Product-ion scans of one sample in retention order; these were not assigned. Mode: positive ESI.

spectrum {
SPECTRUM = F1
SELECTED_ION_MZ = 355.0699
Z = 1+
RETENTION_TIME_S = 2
mass;I
51.9310;3
51.9630;3
54.9075;3
65.0822;3
72.9236;3
73.0467;9
75.8967;3
91.0568;100
109.0676;4
114.0734;9
132.0877;3
143.9111;3
151.1985;3
170.8719;3
172.7941;3
263.0925;3
268.9774;34
285.0082;75
286.9876;23
297.9413;3
303.0189;51
305.0004;6
339.0385;3
355.0688;76
}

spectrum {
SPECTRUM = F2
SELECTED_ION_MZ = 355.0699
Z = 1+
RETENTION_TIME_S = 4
mass;I
65.0925;3
66.9366;3
69.9956;2
73.0469;9
74.9624;3
89.0837;3
91.0568;100
108.0778;3
109.0675;3
114.0732;6
166.1380;3
197.2230;4
198.8171;3
268.9763;30
271.2899;3
285.0085;78
286.9874;25
288.9943;3
303.0191;49
304.9998;5
327.8247;3
339.0387;3
355.0685;74
}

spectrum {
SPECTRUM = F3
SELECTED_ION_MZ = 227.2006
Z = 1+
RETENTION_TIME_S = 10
mass;I
61.0034;2
64.0283;2
69.9837;2
91.0508;2
100.1115;9
181.0854;3
181.0997;2
191.1071;2
199.1106;3
207.2395;2
209.1639;9
212.0845;2
227.2004;100
}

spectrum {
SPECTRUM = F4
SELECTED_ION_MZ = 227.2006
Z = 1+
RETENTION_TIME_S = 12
mass;I
56.9820;1
100.1115;7
135.8577;2
150.0224;2
185.0215;2
185.1315;2
199.0742;2
199.1098;3
209.0800;1
209.1317;2
209.1636;10
227.1991;100
}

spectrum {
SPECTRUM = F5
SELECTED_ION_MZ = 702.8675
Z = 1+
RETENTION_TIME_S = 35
mass;I
80.9475;10
82.9441;3
90.9761;9
158.9634;18
196.8642;5
198.8620;6
206.8936;17
208.8909;9
216.9220;26
218.9192;6
222.8763;2
226.9510;100
232.9062;2
234.8924;3
254.8236;13
256.8202;17
262.9144;3
264.8515;12
264.9118;3
266.8484;10
272.9430;2
300.8919;2
314.7760;2
322.8077;2
324.8069;3
362.8620;4
372.7341;2
382.7653;3
}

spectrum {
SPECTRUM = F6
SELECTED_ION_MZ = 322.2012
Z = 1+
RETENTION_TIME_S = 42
mass;I
53.0742;1
132.9969;1
162.1118;5
201.8003;1
206.9833;1
258.0746;1
276.1221;1
277.1147;1
290.1581;1
304.0821;1
304.1201;2
304.1737;2
305.1082;2
322.1977;100
}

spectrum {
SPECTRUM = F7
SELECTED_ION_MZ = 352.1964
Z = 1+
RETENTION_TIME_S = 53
mass;I
60.0803;2
74.0595;2
83.0484;2
85.0278;2
88.0750;2
97.0278;2
98.0593;2
100.0753;1
112.0749;2
115.0385;3
116.0700;1
118.0856;6
132.1015;3
133.0486;1
142.0856;2
143.0328;2
156.1008;2
160.0961;2
174.1117;25
188.1270;3
192.1224;3
216.0970;3
306.1036;2
334.0969;5
334.1377;2
334.1858;5
335.1219;1
352.1980;100
}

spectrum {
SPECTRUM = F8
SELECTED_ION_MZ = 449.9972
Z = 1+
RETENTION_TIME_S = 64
mass;I
59.0599;20
87.0666;2
116.0702;2
131.0264;1
138.0549;1
152.0170;1
163.8551;1
171.0763;3
188.0694;4
190.8667;1
193.0548;4
194.0261;3
195.0335;2
220.0421;4
221.0495;58
264.0318;8
265.0391;100
278.0945;2
279.9243;1
387.1140;2
391.9438;1
392.2038;1
414.1257;2
414.4787;1
432.0897;4
432.1365;3
449.9967;22
}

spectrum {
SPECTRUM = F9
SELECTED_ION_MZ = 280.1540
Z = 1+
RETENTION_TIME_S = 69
mass;I
192.0663;1
206.0818;1
216.0660;1
218.0807;1
234.0765;1
234.1140;1
235.1067;1
236.0930;1
248.0934;1
248.1129;1
252.0870;1
262.0673;1
262.1035;3
262.1459;1
263.1043;1
280.1552;100
}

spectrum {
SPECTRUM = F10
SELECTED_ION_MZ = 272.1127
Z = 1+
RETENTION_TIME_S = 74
mass;I
148.0755;3
154.0863;2
166.0852;3
172.0960;8
176.0697;4
178.0856;15
180.1012;7
192.1013;3
194.0806;7
198.0753;3
198.1111;5
204.0647;5
206.0807;4
208.0962;17
210.1116;4
212.0906;3
212.1276;4
213.1228;3
218.0801;4
222.0747;6
224.0911;6
226.1063;28
236.0908;18
240.0862;2
254.0655;2
254.1007;15
254.1349;3
272.1095;100
}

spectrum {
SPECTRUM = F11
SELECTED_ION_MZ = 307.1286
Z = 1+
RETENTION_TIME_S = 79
mass;I
59.0607;1
185.1358;1
190.0863;1
244.0977;1
245.0932;1
245.1262;2
247.0717;1
247.1079;1
247.1320;1
248.9411;2
261.0880;2
261.1238;2
263.1027;1
263.1393;1
271.1077;1
275.1040;1
279.0985;1
279.1361;1
289.0358;1
289.0822;4
289.1186;12
289.1512;1
290.0659;1
290.1031;1
307.1294;100
}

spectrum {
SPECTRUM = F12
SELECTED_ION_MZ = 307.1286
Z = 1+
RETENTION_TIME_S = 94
mass;I
140.0709;1
145.1013;1
185.1361;1
192.0660;1
218.0820;1
219.1124;2
220.0597;1
221.0935;1
235.1086;1
243.1124;1
245.1285;2
246.1127;1
247.1069;2
261.0899;2
261.1235;3
262.1074;2
263.1028;1
263.1384;2
271.0718;1
271.1095;1
279.0658;1
279.0994;1
279.1318;2
289.0828;4
289.1182;21
289.1506;1
290.1040;1
307.1296;100
}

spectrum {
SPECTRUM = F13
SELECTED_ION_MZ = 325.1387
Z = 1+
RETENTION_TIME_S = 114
mass;I
154.0505;1
220.0966;1
235.1078;1
236.1285;1
246.1130;1
247.1082;1
251.1037;1
261.0865;1
261.1262;2
262.1054;2
263.1023;1
263.1369;3
265.0824;1
265.1163;3
275.1011;3
279.0982;3
279.1340;5
280.1161;2
281.0558;2
281.1465;2
289.0814;1
289.1178;4
290.1011;2
293.1117;6
307.0931;7
307.1292;36
308.1123;4
325.1402;100
}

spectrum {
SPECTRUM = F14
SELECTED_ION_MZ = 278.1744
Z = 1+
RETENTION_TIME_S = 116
mass;I
126.0903;1
206.0666;1
218.0811;1
232.0968;2
232.1152;1
234.1484;1
246.1125;1
250.1056;1
260.0546;1
260.0886;2
260.1104;2
260.1295;1
261.0895;1
261.1235;1
278.1746;100
}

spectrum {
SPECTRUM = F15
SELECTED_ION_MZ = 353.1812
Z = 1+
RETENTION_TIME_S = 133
mass;I
212.1035;1
263.1385;1
275.1027;1
289.1174;3
290.0993;1
291.0985;2
291.1314;2
293.1132;3
303.0616;1
303.0966;1
307.1287;5
307.1750;2
308.1089;2
308.1595;1
309.1077;1
309.1454;2
311.1216;2
317.0761;1
317.1132;3
317.1495;1
318.0953;2
321.1083;2
325.1853;20
335.0864;5
335.1235;16
335.1642;5
336.1087;2
353.1779;100
}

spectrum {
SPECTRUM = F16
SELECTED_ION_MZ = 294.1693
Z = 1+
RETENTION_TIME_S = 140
mass;I
220.0952;1
232.0966;1
248.0898;2
248.1262;1
258.1104;1
262.1049;1
266.0988;1
276.0836;3
276.1213;3
276.1595;2
277.1187;1
294.1708;100
}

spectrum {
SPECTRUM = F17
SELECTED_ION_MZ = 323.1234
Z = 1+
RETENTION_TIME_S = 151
mass;I
166.0854;2
184.0599;2
234.1109;2
259.1121;2
260.0912;2
261.1233;2
261.1573;2
262.1055;2
263.1034;4
273.0879;2
277.1187;9
277.1553;2
278.0998;3
278.1383;2
279.1331;2
279.1704;2
281.1139;2
287.1031;3
287.1396;2
291.0079;2
291.0981;32
291.1333;6
295.1311;3
305.1136;22
305.1499;14
306.0977;5
306.1334;3
323.1242;100
}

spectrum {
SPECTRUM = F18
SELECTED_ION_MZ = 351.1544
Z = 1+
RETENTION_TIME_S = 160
mass;I
145.0680;1
263.1028;1
273.1220;1
277.1209;2
287.1003;1
287.1375;1
288.1233;1
289.1177;2
289.1523;2
291.0996;3
291.1320;3
301.1187;2
305.1130;4
305.1496;3
306.1328;1
307.1295;1
307.1658;2
315.0965;2
315.1334;3
319.0930;2
319.1290;6
323.1277;1
332.1841;2
333.1079;8
333.1450;18
333.1837;2
334.1297;3
351.1562;100
}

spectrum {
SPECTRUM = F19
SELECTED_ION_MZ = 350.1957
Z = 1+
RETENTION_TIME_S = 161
mass;I
286.1055;1
288.1442;1
288.1924;1
290.1041;1
291.0971;1
304.1194;2
305.1145;1
305.1490;1
314.1034;1
318.0950;1
318.1398;1
322.1290;1
332.0754;1
332.1144;4
332.1513;2
332.1822;2
333.1439;1
350.1956;100
}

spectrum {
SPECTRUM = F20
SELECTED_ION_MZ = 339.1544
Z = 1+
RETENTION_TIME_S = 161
mass;I
249.1243;1
261.0870;1
261.1259;1
265.1180;2
275.1030;2
276.1226;1
277.1202;1
277.1566;1
279.0977;2
279.1339;2
280.1182;1
289.0826;1
289.1151;1
293.1187;3
293.1458;3
294.1337;1
295.1306;1
295.1664;1
303.0987;2
303.1347;3
304.1178;1
307.0941;2
307.1299;7
321.1086;8
321.1454;21
322.0919;1
322.1292;3
339.1562;100
}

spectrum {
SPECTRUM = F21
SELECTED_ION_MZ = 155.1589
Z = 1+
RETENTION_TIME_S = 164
mass;I
91.0537;16
92.0599;27
93.0661;1
121.0974;71
155.1584;100
}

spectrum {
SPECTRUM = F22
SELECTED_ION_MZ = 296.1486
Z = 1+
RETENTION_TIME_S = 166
mass;I
74.0241;1
111.0798;1
149.0955;6
160.0752;2
163.1110;1
165.0904;11
178.0855;1
186.0753;1
190.1221;1
191.1059;8
192.1008;5
206.0804;1
208.1325;4
218.1165;1
222.1113;2
223.1320;5
232.1320;2
236.0904;1
238.1066;11
250.1093;2
250.1429;26
251.1462;1
254.1380;3
264.1222;1
278.0670;1
278.0995;3
278.1381;2
296.1457;100
}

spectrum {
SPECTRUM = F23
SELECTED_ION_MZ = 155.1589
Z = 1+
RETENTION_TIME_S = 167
mass;I
81.0693;1
91.0536;17
92.0598;27
93.0661;1
95.0118;1
95.0488;2
109.0640;2
109.1006;1
113.0591;1
121.0974;71
123.0064;1
127.0387;1
127.0747;1
131.9734;1
137.0225;1
137.0592;2
153.0690;1
155.1583;100
}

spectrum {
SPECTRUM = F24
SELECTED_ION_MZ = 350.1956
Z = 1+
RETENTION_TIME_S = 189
mass;I
122.0959;2
252.1948;2
290.0995;1
304.1185;1
304.1551;1
332.1132;2
332.1504;2
332.1861;4
333.1076;1
333.1453;1
350.1959;100
}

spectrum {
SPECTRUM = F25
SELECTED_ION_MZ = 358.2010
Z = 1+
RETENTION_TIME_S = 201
mass;I
110.0600;1
117.0542;1
179.1065;1
248.0919;1
262.1067;1
266.1021;1
280.1182;1
294.0962;1
294.1332;1
295.1155;1
305.1026;1
308.1103;1
312.1277;1
316.1219;1
322.1277;1
322.2011;1
323.1094;1
326.1193;1
330.0963;1
330.1348;1
340.0925;1
340.1344;2
340.1720;1
340.2122;1
341.1188;1
341.1517;1
358.2009;100
}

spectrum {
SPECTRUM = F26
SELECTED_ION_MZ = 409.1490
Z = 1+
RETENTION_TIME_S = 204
mass;I
164.0708;3
303.1272;5
317.1115;6
317.1463;4
318.1311;4
331.0902;8
331.1255;8
335.1236;8
345.1054;4
345.1421;7
347.1609;4
349.1039;10
349.1389;13
359.1237;8
363.1164;4
363.1545;13
364.1377;5
365.1234;4
365.1629;3
373.1381;12
373.1754;3
376.1175;12
377.1298;24
377.1715;7
391.1092;5
391.1485;36
391.1891;13
409.1535;100
}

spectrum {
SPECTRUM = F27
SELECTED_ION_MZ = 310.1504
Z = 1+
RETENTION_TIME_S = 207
mass;I
124.0751;7
204.1009;5
216.1219;9
218.1168;6
220.0952;5
220.1321;5
222.1111;6
232.0960;22
234.1120;5
236.0904;6
246.1113;15
248.1274;6
250.0677;7
250.1053;25
260.0906;11
264.0850;6
264.1217;34
268.1168;6
272.1845;13
274.1073;11
274.1453;7
278.1018;30
282.1334;7
292.0809;11
292.1163;100
292.1528;20
292.1896;10
310.1547;95
}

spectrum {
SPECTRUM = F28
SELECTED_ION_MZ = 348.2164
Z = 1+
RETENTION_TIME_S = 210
mass;I
317.1116;1
331.1278;1
331.1642;1
348.2159;100
}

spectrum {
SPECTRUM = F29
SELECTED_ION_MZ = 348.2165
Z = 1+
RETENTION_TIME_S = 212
mass;I
201.1223;1
250.1793;2
302.1404;1
330.1327;2
330.1746;1
330.2047;1
331.1260;1
348.2142;100
}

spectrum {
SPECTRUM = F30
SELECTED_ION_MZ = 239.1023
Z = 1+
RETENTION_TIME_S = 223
mass;I
89.0591;7
133.0851;5
151.0746;2
161.0696;2
165.0907;1
175.1112;1
178.0856;10
179.0690;3
179.0802;4
183.0793;2
183.1160;2
193.0851;3
193.0975;3
193.1211;1
194.0812;2
195.1170;2
197.0956;2
207.0759;23
207.1125;2
208.0597;10
211.0727;4
211.1099;7
221.0918;29
221.1153;2
221.1304;2
222.0753;12
224.0821;2
239.1038;100
}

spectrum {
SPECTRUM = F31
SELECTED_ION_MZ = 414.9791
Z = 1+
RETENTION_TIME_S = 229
mass;I
69.8891;54
81.9898;58
338.3070;53
369.1362;89
375.4546;59
383.1200;100
}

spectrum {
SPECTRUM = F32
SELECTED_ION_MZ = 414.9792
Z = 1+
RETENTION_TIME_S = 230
mass;I
66.0865;27
76.8967;24
99.8664;23
123.0667;23
156.1100;24
159.9591;29
187.8338;40
266.7061;23
275.7976;24
277.9453;29
351.9069;25
355.1294;41
369.1808;30
372.1577;30
389.0807;25
397.1341;70
397.1723;100
}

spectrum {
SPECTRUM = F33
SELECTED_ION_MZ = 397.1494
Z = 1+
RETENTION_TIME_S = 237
mass;I
155.0695;25
177.0903;22
231.1004;25
241.1204;27
245.1154;30
255.1002;23
259.0964;26
301.1102;26
305.1130;37
319.1243;36
320.1119;27
323.1220;36
333.1362;35
334.1284;27
336.1431;28
337.1366;70
337.1770;23
343.1145;24
347.1253;52
351.1587;68
352.1404;27
353.1176;22
361.1330;39
361.1746;35
365.1344;100
379.1529;95
379.1863;42
379.2274;30
}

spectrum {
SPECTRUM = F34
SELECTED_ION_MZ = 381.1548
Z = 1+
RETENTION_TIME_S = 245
mass;I
169.0609;5
271.0965;3
273.1148;4
289.1111;4
291.1230;4
303.1313;5
307.1290;8
316.1186;7
317.1407;5
321.1079;5
321.1439;10
331.1289;5
335.1151;3
335.1563;6
336.1438;4
345.1355;4
348.1429;4
348.1795;4
349.1005;8
349.1399;28
349.1797;10
353.1408;3
362.1589;4
363.1119;3
363.1572;16
363.1917;9
364.1384;5
381.1497;100
}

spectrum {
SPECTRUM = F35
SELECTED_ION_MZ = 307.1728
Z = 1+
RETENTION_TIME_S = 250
mass;I
85.0835;1
105.0330;1
153.1096;1
185.1358;100
186.1392;8
220.1198;1
275.1462;1
307.1722;80
}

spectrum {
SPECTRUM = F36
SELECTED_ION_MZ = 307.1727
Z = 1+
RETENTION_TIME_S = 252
mass;I
85.0835;2
105.0330;1
153.1098;2
185.1359;100
186.1392;9
275.1462;1
307.1723;73
}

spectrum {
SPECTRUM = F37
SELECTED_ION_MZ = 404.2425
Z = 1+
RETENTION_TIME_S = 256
mass;I
164.1066;1
344.2209;1
358.1656;1
372.1439;1
386.0603;1
386.1192;1
386.1640;1
386.2320;1
387.1481;1
387.1905;1
404.2435;100
}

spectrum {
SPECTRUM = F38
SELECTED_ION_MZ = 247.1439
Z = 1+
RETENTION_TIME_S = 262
mass;I
147.0550;2
159.0805;1
159.1172;1
173.0955;1
174.0911;6
174.1272;3
176.1066;2
176.1429;2
184.1118;1
187.0748;2
187.1112;3
188.1067;2
200.0942;3
201.0902;2
201.1252;2
202.1224;99
204.1378;3
212.1067;10
214.1103;1
218.1047;5
219.1012;1
219.1151;1
219.1513;2
229.0973;1
229.1353;6
230.1172;48
247.1447;100
}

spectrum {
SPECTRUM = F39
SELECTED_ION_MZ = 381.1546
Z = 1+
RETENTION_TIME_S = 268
mass;I
163.0744;15
229.1219;16
243.1004;21
243.1369;15
245.1154;15
257.1165;18
263.1271;16
271.1318;19
275.1249;24
285.1104;19
289.1113;15
289.1449;16
299.1262;29
303.1237;27
307.1268;24
317.1090;14
317.1391;29
321.1379;38
331.1295;25
335.1565;34
337.1248;16
345.1302;29
349.0951;20
349.1379;100
363.1049;15
363.1481;79
363.1917;19
364.1404;16
}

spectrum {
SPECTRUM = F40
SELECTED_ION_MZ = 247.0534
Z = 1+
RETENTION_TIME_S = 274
mass;I
173.0954;1
187.0741;1
187.1108;1
201.0891;1
201.1263;1
205.0839;1
205.1210;1
219.0604;1
219.1010;1
219.1157;1
229.0852;1
229.1222;1
247.0527;100
}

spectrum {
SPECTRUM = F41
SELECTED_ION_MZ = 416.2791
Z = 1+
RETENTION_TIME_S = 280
mass;I
138.1268;4
164.1424;3
177.1497;4
188.1424;3
190.1582;21
218.1910;3
259.1307;4
274.2157;44
354.2739;2
370.2733;5
372.2861;3
380.2573;12
398.2675;100
}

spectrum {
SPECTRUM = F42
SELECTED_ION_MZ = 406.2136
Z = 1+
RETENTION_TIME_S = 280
mass;I
77.8878;2
104.9070;3
136.0408;3
145.1246;3
154.9308;3
154.9709;3
155.1601;3
198.8288;3
282.9080;3
289.7108;3
388.2022;38
406.2179;100
}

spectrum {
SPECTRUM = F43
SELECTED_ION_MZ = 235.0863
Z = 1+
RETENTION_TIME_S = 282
mass;I
111.0529;1
147.0796;1
151.0385;2
175.0742;1
175.1122;1
189.0899;1
189.1265;1
207.1162;1
215.0447;1
217.1014;1
217.1197;1
220.0871;1
223.0494;1
235.0859;100
}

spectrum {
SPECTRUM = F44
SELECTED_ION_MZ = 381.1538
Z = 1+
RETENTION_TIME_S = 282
mass;I
215.1054;4
219.1008;4
229.1209;5
233.1162;4
243.1007;5
246.1841;4
257.1165;4
261.1091;5
271.1312;4
275.0899;4
275.1249;6
285.1110;6
289.1022;5
289.1438;4
299.1271;6
303.1194;8
307.1264;4
317.1380;8
319.1532;4
321.1374;9
331.1190;5
335.1507;9
345.1336;7
345.1700;4
349.1335;12
363.1034;4
363.1457;15
381.1486;100
}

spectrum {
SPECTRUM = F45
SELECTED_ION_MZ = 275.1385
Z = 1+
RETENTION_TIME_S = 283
mass;I
93.0694;1
108.0804;3
136.0752;25
138.0544;1
140.0704;1
152.0701;12
154.0863;1
173.0955;1
187.1113;2
201.0899;2
201.1267;2
204.1380;1
211.1105;1
215.0680;1
215.1048;3
215.1432;1
229.0824;1
229.1201;3
230.1171;2
232.1339;1
233.1179;1
247.1107;1
247.1455;6
257.0917;1
257.1272;3
257.1548;1
258.1116;5
275.1396;100
}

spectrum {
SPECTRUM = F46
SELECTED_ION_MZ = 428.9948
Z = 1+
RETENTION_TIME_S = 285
mass;I
141.0474;48
185.0371;19
244.0956;48
351.1546;25
384.1353;100
401.1641;17
411.1828;17
}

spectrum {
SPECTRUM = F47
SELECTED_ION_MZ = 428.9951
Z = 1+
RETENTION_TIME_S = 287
mass;I
128.1112;46
199.0423;46
309.1161;43
309.1495;45
344.9750;40
369.1418;100
383.1535;61
383.1889;60
385.3522;42
397.1346;61
397.1754;57
401.1633;47
402.2190;39
411.1484;85
411.1832;81
}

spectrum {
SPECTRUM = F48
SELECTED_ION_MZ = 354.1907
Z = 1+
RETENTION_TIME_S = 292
mass;I
88.0388;18
95.0851;6
140.0701;8
155.1065;8
166.0854;7
175.1113;7
202.1217;10
203.1064;12
205.1212;6
230.1169;10
234.1485;13
251.1268;6
262.1071;11
262.1430;21
276.1221;16
280.1168;8
290.1375;8
294.1329;17
294.1680;94
304.1169;15
308.1490;10
318.1692;7
318.1971;7
322.1266;27
322.1624;10
336.1421;22
336.1782;9
354.1862;100
}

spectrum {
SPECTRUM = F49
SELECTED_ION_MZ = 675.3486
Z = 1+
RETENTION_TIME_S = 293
mass;I
176.1063;24
177.1101;3
206.1167;3
216.1016;1
234.1111;3
293.1473;1
601.3460;24
602.3492;11
675.3458;100
}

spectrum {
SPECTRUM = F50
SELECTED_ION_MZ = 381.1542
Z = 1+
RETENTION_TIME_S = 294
mass;I
171.1157;35
175.1124;33
187.1111;35
203.1072;34
229.1210;46
243.0997;44
245.1514;36
247.0968;31
257.1157;55
261.1097;47
271.1318;48
275.1266;67
283.2378;46
285.1101;45
289.1084;38
299.1277;43
303.1241;67
307.1267;37
317.1397;71
321.1411;62
331.1225;38
335.1526;70
337.1206;37
345.1321;46
349.0915;40
349.1359;99
363.1435;100
363.1871;38
}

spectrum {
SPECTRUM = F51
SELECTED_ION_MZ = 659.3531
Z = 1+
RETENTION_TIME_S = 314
mass;I
176.1063;24
177.1101;3
206.1166;4
207.1212;1
234.1115;4
235.1147;1
585.3506;21
586.3540;11
587.3574;1
659.3510;100
}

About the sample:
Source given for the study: environmental samples
Instrument: LTQ Orbitrap Elite
Study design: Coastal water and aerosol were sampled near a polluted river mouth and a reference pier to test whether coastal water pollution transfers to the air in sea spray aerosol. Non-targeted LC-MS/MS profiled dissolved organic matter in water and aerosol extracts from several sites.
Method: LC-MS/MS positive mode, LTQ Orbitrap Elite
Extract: PPL solid-phase extraction
Material: seawater or river water
Latitude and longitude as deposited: 32.63 N, 117.14 W
Setting: surf zone
Title: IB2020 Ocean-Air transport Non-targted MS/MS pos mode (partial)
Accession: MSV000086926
